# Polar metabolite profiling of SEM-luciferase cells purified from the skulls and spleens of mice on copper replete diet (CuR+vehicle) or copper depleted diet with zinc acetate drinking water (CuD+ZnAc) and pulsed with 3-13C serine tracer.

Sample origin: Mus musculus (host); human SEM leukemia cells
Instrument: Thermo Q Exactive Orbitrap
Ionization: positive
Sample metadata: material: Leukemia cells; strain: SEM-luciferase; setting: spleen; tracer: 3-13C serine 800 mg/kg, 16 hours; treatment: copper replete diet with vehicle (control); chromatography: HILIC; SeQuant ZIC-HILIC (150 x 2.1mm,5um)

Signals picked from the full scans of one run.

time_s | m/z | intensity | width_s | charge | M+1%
670 | 324.045 | 1.2e5 | 24 | - | -
670 | 278.077 | 8.4e4 | 10 | - | -
671 | 823.565 | 1.1e5 | 15 | - | -
671 | 340.064 | 9.8e4 | 7 | - | -
671 | 184.132 | 8.6e4 | 9 | - | -
671 | 298.085 | 7.5e4 | 9 | - | -
672 | 706.622 | 1.2e5 | 15 | - | -
672 | 382.111 | 1.2e5 | 71 | - | -
672 | 255.002 | 1.1e5 | 8 | - | -
672 | 234.144 | 9.1e4 | 38 | - | -
672 | 415.251 | 8.9e4 | 14 | - | -
672 | 271.219 | 8.8e4 | 13 | - | -
672 | 267.076 | 8.7e4 | 29 | - | -
672 | 222.146 | 8.0e4 | 33 | - | -
674 | 705.906 | 2.7e5 | 19 | - | -
674 | 174.997 | 1.6e5 | 16 | - | -
674 | 477.056 | 9.0e4 | 40 | - | -
674 | 71.939 | 8.2e4 | 28 | - | -
674 | 224.125 | 7.7e4 | 7 | - | -
675 | 238.033 | 4.4e5 | 12 | - | -
675 | 618.291 | 1.9e5 | 38 | - | -
675 | 211.017 | 1.2e5 | 14 | - | -
675 | 178.070 | 1.1e5 | 57 | - | -
675 | 424.342 | 1.0e5 | 64 | - | -
675 | 193.008 | 8.1e4 | 7 | - | -
675 | 188.211 | 7.2e4 | 16 | - | -
676 | 746.065 | 6.2e5 | 29 | - | -
676 | 618.416 | 1.6e5 | 17 | - | -
676 | 378.084 | 9.8e4 | 31 | - | -
676 | 208.058 | 9.2e4 | 21 | - | -
676 | 161.049 | 9.1e4 | 34 | - | -
676 | 156.174 | 7.2e4 | 10 | - | -
676 | 178.158 | 7.1e4 | 16 | - | -
677 | 200.040 | 1.3e5 | 12 | - | -
677 | 160.180 | 1.2e5 | 85 | - | -
677 | 118.081 | 1.0e5 | 34 | - | -
677 | 461.181 | 8.0e4 | 38 | - | -
677 | 185.164 | 7.9e4 | 31 | - | -
678 | 166.045 | 1.4e5 | 48 | - | -
678 | 315.055 | 1.3e5 | 14 | - | -
679 | 165.067 | 5.8e5 | 17 | - | -
679 | 747.068 | 2.0e5 | 17 | - | -
679 | 215.031 | 1.4e5 | 12 | - | -
679 | 235.013 | 1.2e5 | 15 | - | -
679 | 94.045 | 1.1e5 | 29 | - | -
679 | 274.033 | 1.1e5 | 13 | - | -
679 | 344.975 | 9.0e4 | 9 | - | -
679 | 194.029 | 9.0e4 | 9 | - | -
679 | 118.090 | 8.9e4 | 27 | - | -
679 | 350.289 | 8.7e4 | 19 | - | -
679 | 227.172 | 8.2e4 | 20 | - | -
680 | 706.336 | 2.3e5 | 51 | - | -
680 | 231.042 | 1.1e5 | 8 | - | -
680 | 156.990 | 1.0e5 | 12 | - | -
680 | 169.045 | 8.3e4 | 8 | - | -
680 | 100.024 | 8.0e4 | 12 | - | -
680 | 172.188 | 7.9e4 | 22 | - | -
682 | 236.047 | 8.1e5 | 13 | 1 | 12
682 | 182.077 | 6.7e5 | 23 | - | -
682 | 217.004 | 3.4e5 | 16 | - | -
682 | 153.998 | 1.2e5 | 7 | - | -
682 | 617.663 | 1.1e5 | 26 | - | -
682 | 143.048 | 1.0e5 | 16 | - | -
682 | 251.969 | 8.0e4 | 7 | - | -
683 | 213.034 | 8.2e5 | 13 | - | -
683 | 141.050 | 6.8e5 | 20 | - | -
683 | 175.143 | 5.4e5 | 22 | - | -
683 | 82.013 | 4.9e5 | 17 | - | -
683 | 265.968 | 1.6e5 | 9 | - | -
683 | 374.955 | 1.2e5 | 10 | - | -
683 | 358.081 | 1.2e5 | 57 | - | -
683 | 473.235 | 1.2e5 | 240 | - | -
683 | 221.146 | 1.1e5 | 6 | - | -
684 | 117.113 | 3.2e5 | 17 | - | -
684 | 254.056 | 2.6e5 | 13 | - | -
684 | 207.107 | 2.1e5 | 14 | - | -
684 | 134.966 | 1.3e5 | 15 | - | -
684 | 292.992 | 1.3e5 | 12 | - | -
684 | 333.072 | 9.6e4 | 12 | - | -
684 | 284.187 | 8.7e4 | 47 | - | -
684 | 232.077 | 7.6e4 | 14 | - | -
685 | 590.055 | 4.2e5 | 13 | 1 | 22
685 | 119.085 | 1.9e5 | 40 | - | -
685 | 489.936 | 1.6e5 | 12 | - | -
685 | 411.091 | 1.1e5 | 13 | - | -
685 | 134.117 | 9.2e4 | 28 | - | -
685 | 329.045 | 8.1e4 | 9 | - | -
685 | 240.239 | 7.4e4 | 21 | - | -
686 | 307.065 | 1.6e5 | 15 | - | -
686 | 366.048 | 8.5e4 | 13 | - | -
686 | 170.080 | 8.2e4 | 6 | - | -
686 | 415.367 | 8.0e4 | 15 | - | -
686 | 156.028 | 7.5e4 | 20 | - | -
686 | 71.939 | 7.4e4 | 13 | - | -
687 | 736.509 | 7.8e4 | 30 | - | -
689 | 277.093 | 2.9e5 | 13 | - | -
689 | 259.085 | 9.7e4 | 7 | - | -
689 | 118.090 | 9.0e4 | 21 | - | -
689 | 171.076 | 8.3e4 | 20 | - | -
689 | 120.101 | 7.2e4 | 13 | - | -
